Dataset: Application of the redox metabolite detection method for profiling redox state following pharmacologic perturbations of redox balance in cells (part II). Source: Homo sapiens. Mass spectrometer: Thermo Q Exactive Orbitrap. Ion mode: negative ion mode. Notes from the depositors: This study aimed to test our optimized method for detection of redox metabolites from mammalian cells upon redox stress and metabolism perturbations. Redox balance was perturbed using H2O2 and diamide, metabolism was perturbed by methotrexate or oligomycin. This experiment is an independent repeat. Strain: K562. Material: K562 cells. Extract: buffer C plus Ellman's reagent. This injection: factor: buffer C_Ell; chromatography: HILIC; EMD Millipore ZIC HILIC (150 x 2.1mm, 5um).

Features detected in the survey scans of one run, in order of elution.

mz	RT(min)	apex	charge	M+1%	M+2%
333.898	19.04	9.4e4	-	-	-
188.931	19.08	4.0e5	-	-	-
228.920	19.08	3.9e5	-	-	-
403.877	19.08	1.1e5	-	-	-
182.989	19.08	1.0e5	-	-	-
370.873	19.08	9.7e4	-	-	-
697.109	19.08	8.2e4	-	-	-
239.060	19.08	8.1e4	-	-	-
94.981	19.11	8.7e5	-	-	-
237.932	19.11	1.8e5	-	-	-
294.926	19.11	1.1e5	-	-	-
328.880	19.11	1.0e5	-	-	-
332.901	19.11	8.1e4	-	-	-
240.950	19.11	7.2e4	-	-	-
346.915	19.11	7.0e4	-	-	-
291.895	19.11	6.5e4	-	-	-
246.930	19.11	6.1e4	-	-	-
306.922	19.15	2.4e5	-	-	-
983.677	19.15	1.9e5	-	-	-
156.943	19.15	1.7e5	-	-	-
100.989	19.15	1.3e5	-	-	-
235.170	19.15	1.2e5	-	-	-
505.834	19.15	7.2e4	-	-	-
185.972	19.15	6.5e4	-	-	-
386.881	19.17	6.2e4	-	-	-
222.915	19.19	1.7e5	-	-	-
224.916	19.19	1.7e5	-	-	-
262.907	19.19	9.3e4	-	-	-
250.145	19.19	8.3e4	-	-	-
142.982	19.19	7.9e4	-	-	-
75.009	19.22	1.5e5	-	-	-
873.383	19.22	1.1e5	-	-	-
648.120	19.22	9.7e4	-	-	-
966.017	19.22	9.3e4	-	-	-
789.408	19.22	8.0e4	-	-	-
291.895	19.22	6.5e4	-	-	-
860.052	19.26	1.5e5	-	-	-
719.768	19.26	7.8e4	-	-	-
134.986	19.29	1.5e5	-	-	-
394.965	19.29	1.5e5	-	-	-
767.419	19.29	1.3e5	-	-	-
91.022	19.33	8.6e5	-	-	-
94.981	19.33	7.3e5	-	-	-
73.030	19.33	3.4e5	-	-	-
439.863	19.33	6.2e4	-	-	-
375.870	19.39	1.7e5	-	-	-
640.782	19.39	1.3e5	1	35	-
673.770	19.39	1.2e5	-	-	-
620.786	19.39	1.2e5	1	17	-
693.766	19.39	9.9e4	1	35	-
567.803	19.39	8.1e4	-	-	-
587.799	19.39	7.1e4	1	46	-
408.856	19.40	3.0e5	1	10	-
628.773	19.40	2.7e5	1	13	10
355.873	19.40	2.1e5	1	10	-
648.769	19.40	8.7e4	1	32	-
681.757	19.40	6.6e4	-	-	-
683.272	19.40	6.1e4	-	-	-
595.786	19.40	6.0e4	-	-	-
416.843	19.42	6.8e5	1	6	5
456.835	19.42	3.1e5	-	-	-
522.807	19.42	2.2e5	-	-	-
562.800	19.42	1.5e5	-	-	-
689.743	19.42	6.0e4	-	-	-
310.878	19.44	7.3e5	-	-	-
350.871	19.44	5.9e5	1	2	6
538.780	19.44	1.6e5	-	-	-
424.829	19.44	1.6e5	-	-	-
363.860	19.44	1.6e5	-	-	-
644.747	19.44	1.4e5	1	14	-
578.774	19.44	1.2e5	-	-	-
383.857	19.44	8.2e4	-	-	-
371.847	19.44	7.3e4	-	-	-
603.772	19.44	6.1e4	-	-	-
244.906	19.46	1.1e6	1	2	7
432.817	19.46	3.9e5	1	5	14
472.809	19.46	2.1e5	-	-	-
660.721	19.46	8.8e4	-	-	-
326.852	19.48	5.9e5	1	5	13
366.845	19.48	4.1e5	-	-	-
488.783	19.48	2.0e5	-	-	-
178.934	19.48	1.8e5	-	-	-
554.756	19.48	1.5e5	-	-	-
594.748	19.48	8.1e4	-	-	-
676.696	19.48	7.6e4	-	-	-
440.803	19.48	7.1e4	-	-	-
169.992	19.48	6.8e4	-	-	-
170.997	19.48	6.7e4	-	-	-
448.790	19.50	3.1e5	1	7	18
570.730	19.50	1.2e5	-	-	-
95.986	19.51	4.4e5	-	-	-
156.952	19.51	4.0e5	-	-	-
382.819	19.51	3.8e5	-	-	-
464.764	19.51	3.0e5	1	6	23
504.757	19.51	1.8e5	-	-	-
586.703	19.51	1.6e5	-	-	-
384.817	19.51	8.7e4	-	-	-
626.697	19.51	8.1e4	-	-	-
184.930	19.51	7.2e4	-	-	-
506.755	19.51	6.2e4	-	-	-
